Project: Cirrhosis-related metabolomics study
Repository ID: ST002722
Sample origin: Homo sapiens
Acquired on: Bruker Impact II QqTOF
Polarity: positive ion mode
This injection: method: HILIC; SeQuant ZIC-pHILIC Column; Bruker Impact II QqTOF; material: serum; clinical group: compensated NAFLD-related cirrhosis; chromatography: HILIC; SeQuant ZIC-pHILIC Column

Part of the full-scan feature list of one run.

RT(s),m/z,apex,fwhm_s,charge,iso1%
1781,416.224,7.2e2,18,-,-
1782,205.093,7.3e2,6,-,-
1783,104.075,7.2e2,21,-,-
1784,79.079,8.8e2,71,-,-
1784,419.324,6.8e2,6,-,-
1784,211.176,5.9e2,5,-,-
1786,84.085,7.3e2,19,-,-
1788,419.323,6.2e2,8,-,-
1788,345.212,6.0e2,9,-,-
1789,283.270,7.4e2,16,-,-
1789,452.285,7.3e2,39,-,-
1789,433.247,6.7e2,49,-,-
1789,117.107,6.1e2,7,-,-
1791,121.127,8.5e2,77,-,-
1791,125.077,6.5e2,7,-,-
1791,111.060,5.5e2,11,-,-
1791,269.254,5.2e2,20,-,-
1794,496.348,2.2e3,130,1,32
1795,416.225,4.5e2,4,-,-
1795,128.076,3.6e2,6,-,-
1795,428.285,5.3e2,10,-,-
1796,628.383,4.4e2,10,-,-
1799,329.218,6.2e2,8,-,-
1799,269.254,5.2e2,20,-,-
1799,104.075,5.7e2,15,-,-
1800,325.316,4.6e2,8,-,-
1801,91.058,6.2e2,9,-,-
1801,339.351,5.2e2,7,-,-
1802,212.102,6.2e2,9,-,-
1802,435.263,6.2e2,15,-,-
1803,297.251,6.1e2,9,-,-
1803,126.059,4.4e2,7,-,-
1804,107.972,5.8e2,4,-,-
1804,102.132,4.2e2,5,-,-
1805,205.092,7.9e2,37,-,-
1805,172.138,6.0e2,6,-,-
1807,325.316,5.1e2,6,-,-
1808,522.958,7.9e2,89,-,-
1808,419.327,6.6e2,8,-,-
1809,663.462,8.6e2,55,-,-
1809,107.971,5.4e2,9,-,-
1809,144.107,4.6e2,6,-,-
1811,329.218,6.9e2,11,-,-
1811,229.206,5.1e2,16,-,-
1812,163.138,5.4e2,6,-,-
1812,163.080,4.7e2,4,-,-
1815,628.380,6.1e2,13,-,-
1817,283.233,5.1e2,6,-,-
1817,114.096,6.7e2,14,-,-
1820,314.278,4.9e2,6,-,-
1821,117.095,5.0e2,7,-,-
1821,239.155,4.9e2,13,-,-
1821,115.074,4.8e2,10,-,-
1823,311.208,6.3e2,18,-,-
1823,89.064,5.3e2,7,-,-
1823,497.349,6.4e2,15,-,-
1823,664.468,5.3e2,21,-,-
1823,227.172,4.6e2,5,-,-
1824,191.170,2.0e3,106,1,20
1824,213.153,6.5e2,5,-,-
1824,524.380,8.4e2,73,-,-
1824,382.091,4.2e2,4,-,-
1825,163.081,5.7e2,6,-,-
1825,391.290,4.6e2,5,-,-
1826,141.118,4.5e2,6,-,-
1826,251.192,3.8e2,5,-,-
1827,416.223,7.4e2,33,-,-
1827,113.064,4.6e2,16,-,-
1828,191.170,2.0e3,106,-,-
1828,147.118,5.5e2,15,-,-
1828,300.262,4.6e2,10,-,-
1830,211.175,6.1e2,12,-,-
1830,433.243,4.8e2,14,-,-
1830,283.233,4.4e2,8,-,-
1830,344.236,4.6e2,10,-,-
1831,172.139,4.9e2,16,-,-
1833,152.087,5.8e2,5,-,-
1833,229.205,5.4e2,13,-,-
1833,345.214,5.1e2,8,-,-
1833,130.091,6.3e2,35,-,-
1833,163.138,5.8e2,21,-,-
1835,359.322,5.6e2,24,-,-
1835,144.108,5.5e2,12,-,-
1836,141.117,5.2e2,7,-,-
1838,339.337,6.8e2,7,-,-
1838,113.064,6.6e2,10,-,-
1838,155.112,4.9e2,25,-,-
1838,311.266,6.0e2,17,-,-
1838,281.255,4.3e2,5,-,-
1839,241.010,1.6e3,156,-,-
1839,723.946,5.3e2,21,-,-
1839,340.042,5.1e2,18,-,-
1841,328.293,3.6e2,6,-,-
1842,119.092,5.5e2,8,-,-
1842,185.159,4.6e2,9,-,-
1842,364.053,4.1e2,11,-,-
1842,452.287,5.9e2,15,-,-
1842,428.282,3.8e2,7,-,-
1844,696.937,6.8e2,46,-,-
1844,339.353,6.4e2,6,-,-
1846,255.238,7.1e2,37,-,-
1846,269.220,6.4e2,9,-,-
1846,433.250,7.8e2,19,-,-
1846,345.213,5.7e2,16,-,-
1846,359.325,4.9e2,4,-,-
1846,117.096,4.0e2,11,-,-
1848,403.100,1.2e3,37,-,-
1848,315.239,6.7e2,10,-,-
1848,283.234,7.9e2,26,-,-
1848,435.261,6.1e2,11,-,-
1848,147.119,5.9e2,15,-,-
1849,420.339,7.1e2,69,-,-
1849,102.132,6.6e2,18,-,-
1849,89.064,4.9e2,14,-,-
1850,205.092,8.2e2,27,-,-
1850,723.950,6.9e2,14,-,-
1850,113.064,5.9e2,7,-,-
1850,244.198,4.8e2,3,-,-
1850,155.112,4.5e2,21,-,-
1850,561.317,5.3e2,11,-,-
1852,141.118,5.9e2,12,-,-
1852,126.060,5.0e2,10,-,-
1852,279.239,4.5e2,15,-,-
1853,342.309,5.0e2,19,-,-
1854,145.139,9.1e2,30,-,-
1854,146.086,8.0e2,53,-,-
1854,311.267,7.3e2,7,-,-
1854,328.291,5.8e2,8,-,-
1854,628.382,5.2e2,26,-,-
1854,136.081,4.4e2,6,-,-
1854,239.156,4.3e2,8,-,-
1854,130.029,6.3e2,37,-,-
1854,524.378,4.7e2,12,-,-
1856,251.994,5.6e2,18,-,-
1856,150.097,1.3e3,69,-,-
1856,128.075,7.2e2,38,-,-
1856,147.119,6.0e2,16,-,-
1856,452.284,5.8e2,15,-,-
1856,119.093,5.7e2,17,-,-
1857,315.239,6.6e2,21,-,-
1859,368.076,5.3e2,12,-,-
1859,371.323,4.9e2,6,-,-
1859,168.076,4.1e2,14,-,-
1859,325.279,6.2e2,11,-,-
1859,91.058,5.7e2,25,-,-
1859,328.328,5.4e2,13,-,-
1860,419.324,4.3e2,11,-,-
1860,209.160,4.2e2,10,-,-
1861,382.089,5.1e2,5,-,-
1863,241.186,8.6e2,70,-,-
1863,153.071,4.2e2,7,-,-
1863,128.075,7.2e2,38,-,-
1863,241.225,6.3e2,7,-,-
1864,163.139,7.3e2,77,-,-
1864,172.139,6.6e2,17,-,-
1864,130.070,5.7e2,25,-,-
1864,239.207,4.7e2,15,-,-
1864,281.255,4.4e2,6,-,-
1866,213.154,6.7e2,23,-,-
1866,205.092,9.5e2,46,-,-
1866,388.263,6.5e2,18,-,-
1867,329.218,7.2e2,43,-,-
1867,300.261,6.8e2,14,-,-
1867,211.175,6.7e2,20,-,-
1867,391.293,5.2e2,22,-,-
1868,144.987,4.8e2,7,-,-
1869,403.101,1.2e3,37,-,-
1869,216.129,8.6e2,4,-,-
1869,723.943,5.4e2,14,-,-
1869,199.103,8.1e2,25,-,-
1869,353.347,6.5e2,8,-,-
1869,231.095,5.1e2,22,-,-
1870,279.239,6.9e2,11,-,-
1870,163.081,3.8e2,11,-,-
1870,153.071,4.6e2,8,-,-
1870,298.289,4.3e2,5,-,-
1872,115.075,7.6e2,76,-,-
1872,419.326,7.3e2,11,-,-
1872,420.337,6.1e2,17,-,-
1872,433.252,5.6e2,6,-,-
1872,376.351,4.7e2,7,-,-
1872,89.064,7.6e2,9,-,-
1872,364.053,5.1e2,19,-,-
1874,382.090,8.3e2,6,-,-
1874,227.171,8.0e2,40,-,-
1874,251.190,5.8e2,9,-,-
1875,339.333,8.9e2,26,-,-
1875,147.119,7.4e2,6,-,-
1875,171.108,5.8e2,10,-,-
1875,340.042,5.1e2,12,-,-
1875,185.159,4.8e2,13,-,-
1876,368.074,5.4e2,9,-,-
1878,126.059,5.7e2,10,-,-
1879,172.139,6.0e2,13,-,-
1880,213.155,6.5e2,16,-,-
1880,253.221,4.6e2,8,-,-
1882,313.279,5.3e2,11,-,-
1884,419.325,5.4e2,5,-,-
1885,102.132,8.0e2,32,-,-
1885,664.469,6.1e2,14,-,-
1885,200.170,5.7e2,6,-,-
1885,344.234,5.7e2,8,-,-
1885,328.329,5.5e2,6,-,-
1885,119.093,4.8e2,14,-,-
1887,145.139,7.2e2,14,-,-
1887,376.349,6.7e2,10,-,-
1887,298.290,5.2e2,10,-,-
1887,159.072,4.9e2,6,-,-
1887,326.318,4.9e2,14,-,-
1887,211.175,6.1e2,25,-,-
1887,253.224,4.5e2,8,-,-
1887,216.131,4.5e2,4,-,-
1888,339.296,6.4e2,14,-,-
1888,115.117,1.3e3,18,-,-
1888,172.138,7.0e2,9,-,-
1888,89.064,4.8e2,6,-,-
1890,91.059,7.8e2,62,-,-
1890,342.308,6.2e2,36,-,-
1890,185.123,4.4e2,6,-,-
1891,696.935,7.9e2,94,-,-
1891,382.092,4.7e2,11,-,-
1892,130.028,7.0e2,55,-,-
1892,281.253,6.8e2,15,-,-
1892,723.942,5.0e2,8,-,-
1894,152.087,6.7e2,23,-,-
1894,452.285,5.0e2,14,-,-
1894,340.043,4.9e2,13,-,-
1894,199.104,6.1e2,14,-,-
1894,345.211,6.0e2,4,-,-
1894,524.382,3.9e2,7,-,-
1895,244.197,7.8e2,92,-,-
1895,239.156,6.6e2,16,-,-
1896,388.263,6.0e2,6,-,-
1896,295.273,4.8e2,5,-,-
1897,109.081,7.7e2,97,-,-
1897,115.091,7.1e2,40,-,-
1897,119.092,7.7e2,14,-,-
1898,420.337,7.9e2,24,-,-
1898,251.995,5.5e2,45,-,-
1898,200.171,5.3e2,8,-,-
1898,229.206,4.5e2,8,-,-
1900,155.112,5.3e2,24,-,-
1900,110.065,5.1e2,12,-,-
1900,113.065,7.7e2,63,-,-
1900,153.071,4.5e2,9,-,-
1902,339.335,9.1e2,51,-,-
1902,279.239,7.1e2,17,-,-
1902,344.235,6.5e2,15,-,-
1902,314.315,5.7e2,14,-,-
1902,353.350,5.0e2,26,-,-
1902,496.349,8.0e2,111,-,-
1902,309.287,4.9e2,5,-,-
1903,347.205,6.5e2,15,-,-
1903,435.259,5.6e2,23,-,-
1903,561.323,4.3e2,6,-,-
1905,137.076,5.7e2,22,-,-
1905,199.140,4.5e2,9,-,-
1905,388.261,3.9e2,9,-,-
1905,628.385,6.3e2,11,-,-
1905,419.326,5.4e2,10,-,-
1908,311.207,1.0e3,55,-,-
1908,255.202,9.6e2,154,-,-
1908,145.138,8.0e2,33,-,-
1908,328.329,5.3e2,20,-,-
1908,295.270,5.2e2,50,-,-
1910,210.093,6.8e2,34,-,-
1911,345.214,6.7e2,15,-,-
1911,391.293,6.3e2,21,-,-
1911,253.224,4.8e2,9,-,-
1911,300.264,5.5e2,11,-,-
1911,664.468,5.4e2,10,-,-
1911,284.273,5.0e2,9,-,-
1912,403.101,9.6e2,100,-,-
1912,211.175,5.8e2,16,-,-
1912,340.043,5.4e2,12,-,-
1912,339.297,5.2e2,18,-,-
1912,133.109,5.1e2,5,-,-
1912,159.070,3.8e2,6,-,-
1914,329.218,8.2e2,46,-,-
1914,309.285,4.8e2,21,-,-
1915,267.239,5.6e2,28,-,-
1915,388.267,4.7e2,6,-,-
1916,376.351,4.8e2,17,-,-
1918,199.176,7.5e2,52,-,-
1918,239.206,4.5e2,12,-,-
1920,311.209,9.4e2,22,-,-
1920,432.289,5.3e2,13,-,-
1920,286.243,1.0e3,11,-,-
1920,185.122,6.0e2,15,-,-
1920,213.154,4.9e2,15,-,-
1920,153.072,4.5e2,17,-,-
1922,128.031,1.7e3,137,-,-
1922,154.067,9.6e2,41,-,-
1922,199.102,7.4e2,25,-,-
1922,325.283,5.8e2,9,-,-
1922,231.093,5.5e2,8,-,-
1922,382.090,5.3e2,15,-,-
1923,368.074,6.7e2,22,-,-
1923,312.305,5.9e2,8,-,-
1923,123.087,4.8e2,12,-,-
1923,101.064,4.7e2,12,-,-
1925,213.190,8.7e2,15,-,-
1926,300.296,5.1e2,29,-,-
1928,283.234,1.1e3,85,-,-
1928,311.265,9.6e2,71,-,-
1928,345.214,8.3e2,21,-,-
1928,127.080,5.7e2,12,-,-
1928,251.190,5.5e2,14,-,-
1931,269.254,1.3e3,65,-,-
1931,281.254,8.5e2,46,-,-
1931,353.349,5.8e2,8,-,-
1931,682.502,5.2e2,9,-,-
1931,168.078,5.2e2,13,-,-
1931,370.338,4.6e2,8,-,-
1931,419.324,4.3e2,16,-,-
1932,251.194,6.8e2,16,-,-
1932,391.292,6.7e2,43,-,-
1932,152.087,6.1e2,26,-,-
1932,119.092,5.5e2,14,-,-
1933,199.103,7.8e2,52,-,-
1933,340.043,6.0e2,37,-,-
1933,376.352,5.9e2,14,-,-
1933,130.028,5.6e2,18,-,-
1933,344.235,5.4e2,7,-,-
1933,309.290,4.7e2,8,-,-
1934,216.129,7.6e2,127,-,-
1934,73.069,7.6e2,47,-,-
1934,723.946,7.4e2,61,-,-
1934,200.170,5.5e2,8,-,-
1934,313.282,4.8e2,9,-,-
1934,476.314,3.8e2,19,-,-
1935,329.218,7.0e2,10,-,-
1935,342.309,6.9e2,45,-,-
1935,163.139,6.3e2,8,-,-
1935,183.144,6.0e2,28,-,-
1935,664.465,5.9e2,29,-,-
1935,144.988,4.3e2,12,-,-
1937,91.058,7.9e2,7,-,-
1937,267.202,3.8e2,7,-,-
1938,342.343,5.2e2,7,-,-
1938,240.060,5.0e2,21,-,-
1938,297.286,2.0e3,173,-,-
1938,312.305,8.4e2,8,-,-
1938,126.060,8.1e2,45,-,-
1938,229.205,6.9e2,21,-,-
1938,185.160,5.8e2,48,-,-
1941,328.292,7.4e2,89,-,-
1941,293.254,4.9e2,7,-,-
1941,147.119,8.7e2,62,-,-
1941,159.071,6.5e2,31,-,-
1943,433.250,8.4e2,25,-,-
1943,110.065,5.8e2,23,-,-
1943,339.334,1.1e3,68,-,-
1943,172.139,8.2e2,134,-,-
1945,137.076,7.8e2,15,-,-
1945,113.075,7.5e2,13,-,-
1946,132.125,5.3e2,12,-,-
1947,286.245,8.0e2,86,-,-
1947,163.082,5.5e2,14,-,-
1947,123.085,4.8e2,13,-,-
1947,99.085,4.5e2,12,-,-
1947,89.076,4.1e2,8,-,-
1950,124.044,8.8e2,11,-,-
1950,171.107,7.2e2,84,-,-
1950,113.064,6.7e2,29,-,-
1951,311.301,2.2e3,150,-,-
1951,128.087,9.0e2,35,-,-
1951,325.281,7.6e2,109,-,-
1951,133.110,7.5e2,17,-,-
1951,168.075,4.1e2,7,-,-
1953,213.155,1.1e3,25,-,-
1954,166.103,6.4e2,20,-,-
1954,101.064,5.3e2,7,-,-
1956,314.277,9.5e2,107,-,-
1956,200.171,6.7e2,16,-,-
1956,237.191,5.4e2,7,-,-
1956,299.266,4.4e2,15,-,-
1958,435.257,7.1e2,30,-,-
1958,309.286,5.8e2,24,-,-
1958,130.028,5.5e2,5,-,-
1958,109.105,5.4e2,11,-,-
1958,239.152,5.0e2,9,-,-
1958,115.076,7.6e2,34,-,-
1959,325.317,1.5e3,139,-,-
1959,364.055,6.7e2,13,-,-
1959,153.096,6.2e2,21,-,-
1959,360.327,4.1e2,7,-,-
1959,328.292,8.3e2,21,-,-
1959,329.217,6.4e2,26,-,-
1959,314.313,5.1e2,32,-,-
1961,227.207,7.6e2,104,-,-
1961,211.176,6.7e2,49,-,-
1961,419.324,4.9e2,17,-,-
1961,433.249,7.7e2,23,-,-
1961,393.248,4.4e2,20,-,-
1962,269.254,1.3e3,73,-,-
1962,210.093,7.1e2,68,-,-
1963,311.207,1.2e3,28,-,-
1963,420.340,7.3e2,19,-,-
1963,281.254,6.5e2,43,-,-
